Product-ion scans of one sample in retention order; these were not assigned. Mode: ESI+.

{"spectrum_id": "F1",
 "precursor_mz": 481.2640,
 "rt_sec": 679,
 "ions": {"155.066": 0.085, "158.959": 0.078, "198.994": 0.073, "204.106": 0.087, "226.955": 0.085, "237.233": 0.080, "266.276": 0.078, "276.933": 0.117, "277.022": 0.069, "282.324": 0.081, "293.184": 0.071, "372.169": 0.073, "373.168": 0.074, "410.243": 0.096, "441.297": 0.212, "442.305": 0.122, "479.327": 0.076, "481.261": 1.000}}

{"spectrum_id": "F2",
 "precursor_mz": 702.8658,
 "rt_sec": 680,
 "ions": {"156.958": 0.123, "158.965": 0.493, "226.952": 1.000, "227.955": 0.187, "294.937": 0.146, "362.928": 0.394, "430.912": 0.891, "438.503": 0.099, "469.934": 0.101, "498.901": 0.255, "535.251": 0.101, "566.885": 0.226, "634.832": 0.107, "658.803": 0.113, "689.125": 0.103, "699.040": 0.107, "699.493": 0.179, "699.987": 0.146}}

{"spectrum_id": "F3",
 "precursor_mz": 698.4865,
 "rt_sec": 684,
 "ions": {"158.962": 0.113, "178.995": 0.097, "220.079": 0.105, "226.951": 0.561, "287.177": 0.097, "337.216": 0.107, "346.218": 0.138, "362.928": 0.130, "430.911": 0.405, "460.392": 0.107, "661.907": 0.101, "665.373": 0.091, "694.469": 0.091, "695.458": 0.093, "695.513": 0.123, "696.038": 0.174, "696.621": 0.180, "698.484": 1.000}}

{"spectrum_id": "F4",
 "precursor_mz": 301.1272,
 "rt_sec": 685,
 "ions": {"184.886": 0.070, "187.059": 0.082, "252.871": 0.096, "257.101": 0.084, "283.174": 0.157, "299.223": 0.074, "301.125": 1.000}}

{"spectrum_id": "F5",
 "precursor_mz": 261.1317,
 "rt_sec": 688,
 "ions": {"105.953": 0.042, "123.936": 0.032, "164.106": 0.028, "200.094": 0.030, "205.151": 0.030, "211.117": 0.051, "227.754": 0.034, "233.146": 0.030, "259.087": 0.028, "259.160": 0.038, "259.202": 0.030, "261.130": 1.000}}

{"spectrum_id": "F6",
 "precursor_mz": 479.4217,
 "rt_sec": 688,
 "ions": {"97.098": 0.233, "110.096": 0.249, "125.099": 0.321, "153.127": 0.285, "155.960": 0.238, "165.125": 0.264, "199.135": 0.238, "209.198": 0.275, "227.209": 0.440, "257.267": 0.233, "299.235": 0.601, "300.234": 0.389, "307.131": 0.280, "438.308": 0.275, "441.298": 1.000, "477.235": 0.233, "477.276": 0.342, "477.775": 0.290}}

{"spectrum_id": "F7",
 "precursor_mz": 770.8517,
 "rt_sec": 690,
 "ions": {"158.964": 0.194, "197.979": 0.076, "210.115": 0.067, "226.950": 1.000, "243.947": 0.080, "265.964": 0.108, "268.310": 0.085, "362.928": 0.207, "430.910": 0.293, "431.931": 0.066, "455.366": 0.090, "469.936": 0.131, "498.898": 0.177, "560.932": 0.083, "566.888": 0.148, "634.878": 0.187, "635.559": 0.066, "768.811": 0.070}}

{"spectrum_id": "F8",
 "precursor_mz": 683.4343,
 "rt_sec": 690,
 "ions": {"117.076": 0.111, "125.137": 0.091, "129.988": 0.089, "243.171": 0.113, "319.143": 0.096, "330.239": 0.094, "379.918": 0.091, "428.332": 0.096, "464.912": 0.104, "521.286": 0.096, "522.600": 0.136, "601.313": 0.111, "611.502": 0.100, "613.348": 0.143, "662.476": 0.121, "681.458": 0.153, "681.601": 0.096, "683.436": 1.000}}

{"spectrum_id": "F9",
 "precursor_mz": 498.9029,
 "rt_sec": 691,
 "ions": {"158.964": 0.124, "226.951": 1.000, "227.953": 0.064, "265.967": 0.038, "292.953": 0.034, "294.939": 0.110, "318.170": 0.032, "320.870": 0.033, "362.925": 0.175, "388.841": 0.032, "401.319": 0.110, "495.568": 0.094, "496.328": 0.060, "496.540": 0.044, "497.226": 0.033, "497.318": 0.043}}

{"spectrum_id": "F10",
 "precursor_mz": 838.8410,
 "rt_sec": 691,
 "ions": {"148.110": 0.084, "158.960": 0.150, "200.956": 0.096, "226.951": 1.000, "294.948": 0.080, "362.925": 0.216, "421.166": 0.077, "430.904": 0.115, "498.901": 0.223, "566.884": 0.186, "585.605": 0.078, "634.877": 0.120, "702.862": 0.162, "704.878": 0.084, "770.839": 0.098, "772.493": 0.132, "835.468": 0.077, "836.544": 0.082}}

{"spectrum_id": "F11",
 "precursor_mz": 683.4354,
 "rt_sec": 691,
 "ions": {"135.079": 0.091, "158.965": 0.101, "162.114": 0.091, "226.951": 0.135, "227.949": 0.115, "239.094": 0.109, "276.112": 0.081, "362.944": 0.081, "377.235": 0.085, "399.303": 0.083, "414.940": 0.093, "420.786": 0.077, "463.116": 0.107, "491.374": 0.091, "634.887": 0.077, "651.427": 0.097, "680.521": 0.089, "683.434": 1.000}}

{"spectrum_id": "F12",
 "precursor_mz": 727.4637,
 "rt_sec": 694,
 "ions": {"134.100": 0.059, "158.963": 0.097, "216.920": 0.064, "226.950": 0.088, "252.876": 0.057, "320.863": 0.097, "405.829": 0.060, "519.393": 0.059, "592.812": 0.122, "651.865": 0.060, "657.373": 0.092, "670.760": 0.065, "685.434": 0.077, "685.472": 0.147, "686.440": 0.087, "724.613": 0.061, "725.442": 0.085, "727.458": 1.000}}

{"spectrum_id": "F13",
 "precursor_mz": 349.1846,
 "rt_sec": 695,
 "ions": {"145.957": 0.050, "160.136": 0.051, "309.199": 0.057, "345.116": 0.057, "347.121": 0.062, "347.175": 0.121, "347.223": 0.087, "347.248": 0.046, "349.184": 1.000}}

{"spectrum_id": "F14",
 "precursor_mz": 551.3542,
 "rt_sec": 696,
 "ions": {"226.948": 0.165, "256.263": 0.093, "270.276": 0.089, "282.311": 0.085, "342.915": 0.089, "351.254": 0.085, "381.421": 0.103, "465.075": 0.109, "481.255": 0.278, "482.262": 0.135, "505.463": 0.109, "548.315": 0.097, "548.447": 0.087, "549.341": 0.145, "549.463": 0.145, "549.591": 0.087, "549.821": 0.125, "551.354": 1.000}}

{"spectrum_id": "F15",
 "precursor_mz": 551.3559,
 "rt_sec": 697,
 "ions": {"107.960": 0.090, "254.281": 0.137, "265.965": 0.130, "271.118": 0.085, "271.892": 0.089, "283.345": 0.087, "464.264": 0.102, "464.530": 0.111, "481.270": 0.290, "481.309": 0.090, "490.095": 0.089, "503.254": 0.094, "548.354": 0.092, "549.399": 0.094, "549.455": 0.153, "549.512": 0.087, "549.573": 0.162, "551.355": 1.000}}

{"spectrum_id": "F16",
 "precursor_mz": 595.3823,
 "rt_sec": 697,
 "ions": {"132.984": 0.096, "158.967": 0.174, "226.953": 0.243, "261.257": 0.103, "268.294": 0.096, "282.351": 0.096, "283.110": 0.099, "320.864": 0.113, "362.927": 0.323, "460.020": 0.107, "484.782": 0.105, "524.681": 0.122, "525.287": 0.306, "526.288": 0.101, "538.591": 0.099, "539.629": 0.099, "593.363": 0.130, "595.378": 1.000}}

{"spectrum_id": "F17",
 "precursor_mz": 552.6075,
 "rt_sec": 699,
 "ions": {"122.094": 0.342, "184.103": 0.303, "193.123": 0.348, "226.956": 0.290, "254.279": 0.477, "272.296": 0.303, "301.171": 0.278, "389.046": 0.348, "413.251": 0.290, "421.157": 0.426, "464.520": 0.387, "465.244": 0.413, "481.278": 0.387, "511.287": 0.323, "512.980": 0.393, "549.576": 0.393, "550.619": 1.000, "552.600": 0.910}}

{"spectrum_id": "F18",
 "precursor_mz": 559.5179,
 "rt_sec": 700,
 "ions": {"148.932": 0.064, "158.962": 0.065, "226.949": 0.123, "265.958": 0.060, "364.164": 0.063, "377.138": 0.054, "401.131": 0.072, "410.952": 0.056, "491.276": 0.054, "515.304": 0.064, "515.390": 0.061, "516.321": 0.084, "525.324": 0.072, "556.364": 0.057, "556.554": 0.060, "557.332": 0.096, "557.421": 0.109, "559.517": 1.000}}

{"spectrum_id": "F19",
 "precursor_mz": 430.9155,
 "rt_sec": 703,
 "ions": {"115.069": 0.043, "129.987": 0.059, "133.087": 0.051, "158.962": 0.133, "184.898": 0.073, "226.951": 1.000, "227.959": 0.125, "260.123": 0.051, "261.140": 0.050, "275.107": 0.042, "285.106": 0.043, "295.944": 0.054, "297.078": 0.058, "311.271": 0.067, "311.294": 0.053, "362.925": 0.067, "415.248": 0.066, "429.324": 0.280}}

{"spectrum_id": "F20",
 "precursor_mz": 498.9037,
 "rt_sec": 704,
 "ions": {"91.980": 0.085, "137.101": 0.083, "158.960": 0.252, "184.887": 0.090, "226.952": 1.000, "226.987": 0.085, "228.956": 0.092, "262.094": 0.080, "294.937": 0.137, "298.965": 0.079, "362.926": 0.123, "364.936": 0.079, "433.918": 0.077, "434.225": 0.095, "496.307": 0.169, "496.438": 0.077, "497.249": 0.110, "497.310": 0.151}}

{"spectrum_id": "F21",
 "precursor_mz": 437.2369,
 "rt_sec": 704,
 "ions": {"126.136": 0.085, "128.951": 0.089, "158.099": 0.089, "158.969": 0.104, "184.901": 0.068, "252.881": 0.081, "297.298": 0.079, "320.866": 0.147, "343.966": 0.092, "371.162": 0.166, "371.201": 0.070, "409.142": 0.085, "425.358": 0.070, "432.452": 0.081, "434.289": 0.070, "435.215": 0.072, "435.293": 0.070, "437.235": 1.000}}

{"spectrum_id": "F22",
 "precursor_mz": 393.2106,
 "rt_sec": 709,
 "ions": {"149.022": 0.050, "158.960": 0.102, "215.051": 0.051, "226.953": 0.039, "227.958": 0.044, "277.108": 0.037, "309.332": 0.040, "355.020": 0.068, "368.324": 0.067, "379.670": 0.043, "390.178": 0.046, "390.217": 0.050, "391.181": 0.030, "391.322": 0.038, "393.208": 1.000}}

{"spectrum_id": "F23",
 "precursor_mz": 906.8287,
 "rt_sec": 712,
 "ions": {"158.963": 0.197, "226.951": 1.000, "265.958": 0.099, "294.934": 0.104, "301.209": 0.073, "362.923": 0.354, "363.933": 0.083, "379.930": 0.070, "430.910": 0.142, "498.904": 0.111, "566.888": 0.092, "634.873": 0.222, "692.839": 0.074, "702.855": 0.107, "770.846": 0.219, "838.823": 0.075, "903.566": 0.129, "904.576": 0.122}}

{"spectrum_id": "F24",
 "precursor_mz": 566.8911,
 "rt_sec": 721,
 "ions": {"90.994": 0.077, "158.964": 0.396, "204.806": 0.088, "226.951": 1.000, "256.259": 0.080, "268.301": 0.083, "294.938": 0.326, "334.961": 0.077, "362.927": 0.552, "363.926": 0.170, "430.910": 0.433, "458.983": 0.083, "499.921": 0.072, "511.566": 0.088, "520.573": 0.090, "533.300": 0.071, "564.611": 0.101, "565.329": 0.112}}

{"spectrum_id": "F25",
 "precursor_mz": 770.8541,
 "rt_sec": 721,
 "ions": {"90.976": 0.093, "129.990": 0.100, "158.964": 0.420, "161.139": 0.107, "226.951": 1.000, "255.161": 0.091, "362.919": 0.258, "430.917": 0.313, "431.922": 0.104, "439.141": 0.084, "469.934": 0.088, "498.899": 0.427, "513.405": 0.095, "566.890": 0.227, "568.888": 0.102, "634.883": 0.274, "702.864": 0.086, "768.719": 0.098}}

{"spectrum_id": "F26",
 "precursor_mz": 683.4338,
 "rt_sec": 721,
 "ions": {"226.950": 0.103, "243.932": 0.063, "252.084": 0.069, "345.156": 0.075, "353.193": 0.075, "379.290": 0.070, "388.850": 0.066, "419.220": 0.063, "443.230": 0.066, "446.382": 0.078, "449.305": 0.063, "533.521": 0.081, "613.347": 0.091, "617.417": 0.070, "635.905": 0.070, "679.561": 0.067, "680.478": 0.067, "683.432": 1.000}}

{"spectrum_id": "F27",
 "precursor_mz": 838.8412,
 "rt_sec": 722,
 "ions": {"123.130": 0.086, "158.963": 0.132, "226.951": 1.000, "227.965": 0.079, "307.222": 0.073, "362.927": 0.220, "430.916": 0.410, "498.907": 0.080, "500.914": 0.108, "537.897": 0.111, "566.888": 0.431, "614.410": 0.071, "634.864": 0.125, "641.368": 0.068, "702.857": 0.261, "770.854": 0.098, "771.491": 0.091, "838.851": 0.094}}

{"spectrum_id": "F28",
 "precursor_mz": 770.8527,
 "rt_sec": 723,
 "ions": {"90.980": 0.088, "158.963": 0.217, "198.978": 0.077, "226.950": 1.000, "228.960": 0.094, "270.329": 0.077, "310.976": 0.080, "362.927": 0.250, "363.929": 0.094, "430.914": 0.328, "498.902": 0.345, "566.886": 0.391, "567.890": 0.098, "634.876": 0.152, "702.853": 0.106, "746.521": 0.091, "768.518": 0.084, "770.854": 0.108}}

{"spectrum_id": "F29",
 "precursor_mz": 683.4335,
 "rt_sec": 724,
 "ions": {"135.076": 0.073, "158.963": 0.104, "199.090": 0.073, "204.985": 0.069, "235.133": 0.083, "275.127": 0.067, "296.945": 0.078, "297.278": 0.077, "367.250": 0.067, "381.378": 0.075, "430.905": 0.073, "469.343": 0.081, "596.346": 0.069, "613.338": 0.182, "663.455": 0.101, "681.227": 0.077, "681.397": 0.099, "683.433": 1.000}}

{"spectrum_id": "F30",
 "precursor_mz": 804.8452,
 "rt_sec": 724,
 "ions": {"158.959": 0.097, "226.952": 1.000, "265.968": 0.129, "304.920": 0.103, "321.191": 0.084, "352.292": 0.084, "362.928": 0.214, "363.937": 0.084, "430.913": 0.124, "465.219": 0.084, "472.898": 0.096, "498.900": 0.230, "498.942": 0.084, "566.890": 0.133, "634.878": 0.283, "636.886": 0.127, "801.603": 0.124, "802.932": 0.101}}

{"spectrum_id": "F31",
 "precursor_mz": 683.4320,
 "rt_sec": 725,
 "ions": {"158.961": 0.067, "175.005": 0.082, "197.976": 0.070, "212.231": 0.082, "226.948": 0.201, "227.102": 0.092, "227.954": 0.074, "315.172": 0.062, "362.928": 0.159, "430.923": 0.074, "474.385": 0.074, "492.198": 0.073, "507.151": 0.071, "612.910": 0.079, "613.347": 0.082, "640.425": 0.065, "681.461": 0.085, "683.432": 1.000}}

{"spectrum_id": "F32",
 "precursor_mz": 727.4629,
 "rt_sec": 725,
 "ions": {"122.105": 0.096, "123.104": 0.096, "158.961": 0.082, "212.173": 0.089, "226.949": 0.118, "362.934": 0.100, "369.849": 0.082, "398.234": 0.107, "415.332": 0.126, "451.344": 0.082, "559.697": 0.084, "657.342": 0.082, "685.431": 0.330, "687.462": 0.088, "723.545": 0.096, "724.723": 0.098, "725.432": 0.200, "727.460": 1.000}}

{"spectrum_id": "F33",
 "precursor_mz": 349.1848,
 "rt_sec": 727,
 "ions": {"142.124": 0.079, "147.994": 0.072, "214.972": 0.052, "287.994": 0.062, "302.991": 0.049, "347.141": 0.069, "347.167": 0.149, "349.181": 1.000}}

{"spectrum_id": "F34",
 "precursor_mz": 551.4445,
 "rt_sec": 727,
 "ions": {"107.968": 0.055, "226.257": 0.066, "226.943": 0.056, "243.245": 0.053, "252.881": 0.058, "268.300": 0.057, "298.305": 0.051, "439.254": 0.055, "464.521": 0.084, "465.228": 0.053, "481.257": 0.102, "482.271": 0.065, "492.555": 0.059, "503.250": 0.055, "532.524": 0.066, "540.337": 0.051, "548.858": 0.072, "551.443": 1.000}}

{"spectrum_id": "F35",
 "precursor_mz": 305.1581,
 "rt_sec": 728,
 "ions": {"170.972": 0.049, "172.108": 0.048, "236.906": 0.055, "263.149": 0.068, "303.107": 0.108, "303.145": 0.045, "305.157": 1.000}}

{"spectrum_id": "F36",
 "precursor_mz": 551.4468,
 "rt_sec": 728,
 "ions": {"257.175": 0.059, "282.277": 0.058, "282.312": 0.102, "284.281": 0.062, "297.178": 0.062, "297.862": 0.079, "301.714": 0.065, "370.915": 0.062, "429.692": 0.058, "434.429": 0.059, "467.095": 0.061, "481.262": 0.148, "503.239": 0.075, "520.596": 0.062, "523.289": 0.082, "548.373": 0.074, "548.772": 0.058, "551.443": 1.000}}

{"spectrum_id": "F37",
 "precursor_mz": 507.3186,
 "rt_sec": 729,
 "ions": {"226.953": 0.212, "380.411": 0.090, "428.802": 0.088, "433.252": 0.099, "437.063": 0.086, "437.233": 0.293, "438.166": 0.092, "441.300": 0.277, "442.307": 0.090, "447.847": 0.088, "459.224": 0.148, "503.322": 0.088, "504.339": 0.150, "504.510": 0.176, "504.822": 0.145, "505.326": 0.161, "505.543": 0.216, "507.325": 1.000}}

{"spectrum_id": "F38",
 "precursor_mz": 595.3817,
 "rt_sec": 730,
 "ions": {"90.982": 0.093, "158.967": 0.134, "184.884": 0.089, "210.210": 0.089, "310.318": 0.108, "320.874": 0.095, "325.061": 0.091, "439.755": 0.084, "456.846": 0.100, "464.509": 0.095, "493.560": 0.180, "505.230": 0.086, "525.286": 0.297, "527.291": 0.086, "550.583": 0.130, "592.393": 0.110, "593.376": 0.097, "595.382": 1.000}}

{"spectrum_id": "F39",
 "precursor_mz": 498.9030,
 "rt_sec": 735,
 "ions": {"158.962": 0.267, "159.979": 0.058, "197.971": 0.057, "226.950": 1.000, "294.313": 0.065, "294.938": 0.078, "317.105": 0.060, "319.222": 0.061, "362.925": 0.201, "372.364": 0.058, "430.911": 0.057, "463.764": 0.062, "485.357": 0.061, "495.844": 0.072, "496.300": 0.080, "496.832": 0.111, "497.267": 0.072, "497.325": 0.116}}

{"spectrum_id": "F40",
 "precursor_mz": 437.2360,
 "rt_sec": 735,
 "ions": {"167.036": 0.059, "184.887": 0.058, "200.956": 0.064, "213.943": 0.075, "227.258": 0.072, "273.094": 0.062, "301.168": 0.081, "351.146": 0.070, "371.170": 0.170, "434.272": 0.083, "434.345": 0.064, "435.225": 0.053, "435.350": 0.075, "435.379": 0.080, "437.236": 1.000}}

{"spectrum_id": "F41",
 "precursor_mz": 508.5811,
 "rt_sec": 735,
 "ions": {"127.032": 0.104, "158.966": 0.098, "188.991": 0.089, "226.955": 0.133, "242.922": 0.084, "254.286": 0.097, "265.965": 0.144, "371.167": 0.086, "395.205": 0.155, "437.243": 0.144, "438.241": 0.089, "439.145": 0.100, "441.346": 0.086, "442.293": 0.102, "505.519": 0.220, "506.539": 0.191, "506.918": 0.087, "508.575": 1.000}}

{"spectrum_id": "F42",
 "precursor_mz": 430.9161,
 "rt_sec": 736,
 "ions": {"90.975": 0.030, "158.962": 0.186, "182.896": 0.040, "226.951": 1.000, "227.953": 0.040, "294.935": 0.049, "362.926": 0.039, "428.224": 0.035, "429.270": 0.042, "429.313": 0.108}}

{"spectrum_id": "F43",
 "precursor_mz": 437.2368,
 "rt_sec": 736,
 "ions": {"215.135": 0.065, "226.949": 0.059, "326.829": 0.058, "349.175": 0.066, "368.954": 0.052, "369.176": 0.087, "371.151": 0.042, "371.827": 0.058, "372.168": 0.059, "388.857": 0.056, "420.157": 0.063, "434.291": 0.115, "435.213": 0.051, "435.341": 0.105, "437.236": 1.000}}

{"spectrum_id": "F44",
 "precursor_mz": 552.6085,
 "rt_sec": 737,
 "ions": {"156.079": 0.259, "158.961": 0.254, "200.959": 0.254, "216.922": 0.497, "282.315": 0.373, "283.877": 0.254, "305.163": 0.249, "349.313": 0.259, "387.113": 0.308, "441.300": 0.270, "458.949": 0.254, "489.588": 0.259, "519.810": 0.286, "549.330": 0.303, "550.527": 0.330, "550.593": 0.681, "550.616": 0.362, "552.607": 1.000}}

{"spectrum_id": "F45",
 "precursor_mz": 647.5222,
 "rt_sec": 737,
 "ions": {"119.000": 0.092, "158.964": 0.104, "173.898": 0.097, "226.951": 0.289, "235.131": 1.000, "304.271": 0.183, "320.234": 0.150, "321.237": 0.178, "362.927": 0.101, "378.900": 0.116, "379.905": 0.133, "430.911": 0.101, "447.899": 0.129, "475.408": 0.092, "608.418": 0.192, "627.449": 0.092, "645.377": 0.229, "645.431": 0.156}}

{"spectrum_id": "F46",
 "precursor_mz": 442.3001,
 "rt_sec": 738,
 "ions": {"129.093": 0.184, "226.958": 0.309, "288.307": 0.267, "353.121": 0.240, "376.045": 0.212, "377.201": 0.263, "385.814": 0.226, "387.117": 0.267, "400.250": 0.230, "401.258": 0.189, "437.249": 0.198, "439.231": 0.203, "439.307": 0.221, "439.431": 0.189, "439.497": 0.189, "439.808": 0.221, "440.209": 0.212, "442.295": 1.000}}

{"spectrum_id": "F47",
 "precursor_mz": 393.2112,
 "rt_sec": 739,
 "ions": {"104.988": 0.071, "149.025": 0.062, "158.963": 0.096, "177.974": 0.054, "184.893": 0.069, "190.974": 0.058, "226.950": 0.280, "232.123": 0.057, "254.986": 0.060, "257.059": 0.053, "277.847": 0.080, "325.162": 0.058, "354.982": 0.055, "365.689": 0.083, "391.166": 0.076, "391.251": 0.094, "391.285": 0.067, "393.208": 1.000}}

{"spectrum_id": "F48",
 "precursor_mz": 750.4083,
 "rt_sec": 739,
 "ions": {"135.004": 0.046, "158.965": 0.081, "226.951": 0.159, "270.979": 0.048, "447.909": 0.048, "488.395": 0.048, "573.215": 0.049, "631.430": 0.074, "634.871": 0.047, "693.344": 0.089, "709.381": 1.000, "710.381": 0.509, "711.378": 0.457, "712.385": 0.234, "713.383": 0.061, "746.847": 0.147, "747.854": 0.113, "750.414": 0.117}}

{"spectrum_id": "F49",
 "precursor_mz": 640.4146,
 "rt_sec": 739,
 "ions": {"106.965": 0.452, "129.989": 0.536, "191.180": 0.452, "226.955": 1.000, "233.982": 0.524, "283.265": 0.464, "333.894": 0.464, "364.932": 0.464, "369.902": 0.655, "384.271": 0.524, "419.223": 0.500, "438.165": 0.476, "498.912": 0.952, "515.892": 0.572, "569.315": 0.524, "570.333": 0.583, "585.243": 0.536, "626.455": 0.869}}

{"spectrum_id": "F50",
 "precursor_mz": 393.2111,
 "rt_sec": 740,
 "ions": {"122.982": 0.040, "149.022": 0.031, "158.963": 0.071, "190.958": 0.043, "218.911": 0.041, "226.950": 0.106, "227.207": 0.052, "265.971": 0.032, "315.163": 0.042, "323.213": 0.038, "349.782": 0.033, "375.231": 0.038, "377.772": 0.036, "390.181": 0.037, "390.279": 0.039, "391.124": 0.041, "391.271": 0.035, "393.208": 1.000}}

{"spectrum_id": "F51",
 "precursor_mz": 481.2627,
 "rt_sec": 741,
 "ions": {"133.085": 0.081, "149.015": 0.104, "155.140": 0.106, "161.200": 0.098, "207.956": 0.081, "230.114": 0.067, "245.064": 0.077, "265.118": 0.077, "309.122": 0.081, "407.188": 0.069, "413.263": 0.069, "441.120": 0.081, "441.292": 0.121, "442.300": 0.090, "474.297": 0.075, "478.293": 0.075, "479.503": 0.077, "481.259": 1.000}}

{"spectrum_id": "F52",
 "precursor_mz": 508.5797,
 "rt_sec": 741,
 "ions": {"226.950": 0.127, "238.000": 0.147, "240.271": 0.139, "262.100": 0.124, "268.297": 0.121, "304.974": 0.129, "421.231": 0.127, "437.232": 0.223, "439.229": 0.121, "441.294": 0.129, "443.238": 0.119, "478.232": 0.142, "499.351": 0.139, "505.293": 0.147, "505.534": 0.241, "505.883": 0.137, "506.544": 0.309, "508.578": 1.000}}

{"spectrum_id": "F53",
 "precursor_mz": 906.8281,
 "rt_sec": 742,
 "ions": {"158.966": 0.131, "164.931": 0.131, "226.952": 1.000, "227.958": 0.101, "232.894": 0.101, "299.092": 0.127, "362.929": 0.335, "430.915": 0.606, "431.908": 0.149, "472.954": 0.113, "498.904": 0.208, "525.831": 0.109, "634.870": 0.448, "702.857": 0.236, "770.842": 0.489, "903.560": 0.323, "904.573": 0.242, "906.824": 0.131}}

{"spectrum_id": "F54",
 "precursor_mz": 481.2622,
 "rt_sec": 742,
 "ions": {"156.077": 0.083, "157.080": 0.073, "172.006": 0.066, "200.987": 0.094, "217.119": 0.087, "275.157": 0.083, "311.169": 0.071, "369.203": 0.074, "398.155": 0.081, "402.192": 0.079, "413.239": 0.078, "441.293": 0.177, "475.550": 0.071, "478.535": 0.086, "479.246": 0.122, "479.355": 0.116, "479.401": 0.069, "481.261": 1.000}}

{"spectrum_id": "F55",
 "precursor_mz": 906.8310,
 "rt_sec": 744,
 "ions": {"158.962": 0.349, "226.951": 1.000, "362.926": 0.452, "430.919": 0.208, "493.250": 0.092, "498.907": 0.192, "498.969": 0.092, "523.273": 0.096, "560.979": 0.098, "566.891": 0.248, "634.873": 0.447, "702.859": 0.114, "702.878": 0.168, "704.882": 0.141, "770.850": 0.250, "838.841": 0.154, "903.576": 0.230, "904.570": 0.134}}

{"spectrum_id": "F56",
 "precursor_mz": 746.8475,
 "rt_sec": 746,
 "ions": {"693.352": 0.077, "709.378": 1.000, "710.381": 0.269, "711.378": 0.151, "746.844": 0.054}}

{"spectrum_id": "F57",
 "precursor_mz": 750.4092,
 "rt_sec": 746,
 "ions": {"693.348": 0.062, "709.379": 1.000, "710.382": 0.399, "711.379": 0.422, "712.382": 0.219, "713.383": 0.031}}

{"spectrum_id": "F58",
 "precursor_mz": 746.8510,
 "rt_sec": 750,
 "ions": {"226.951": 0.041, "441.287": 0.035, "693.345": 0.035, "709.379": 1.000, "710.383": 0.275, "711.378": 0.138, "746.840": 0.051}}

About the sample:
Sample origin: Cyanobacteria
Mass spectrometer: maXis
Preparation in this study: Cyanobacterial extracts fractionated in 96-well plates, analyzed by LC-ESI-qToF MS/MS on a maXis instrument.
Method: LC-ESI-qToF MS/MS, maXis
Dataset: Cyanobacteria
Accession: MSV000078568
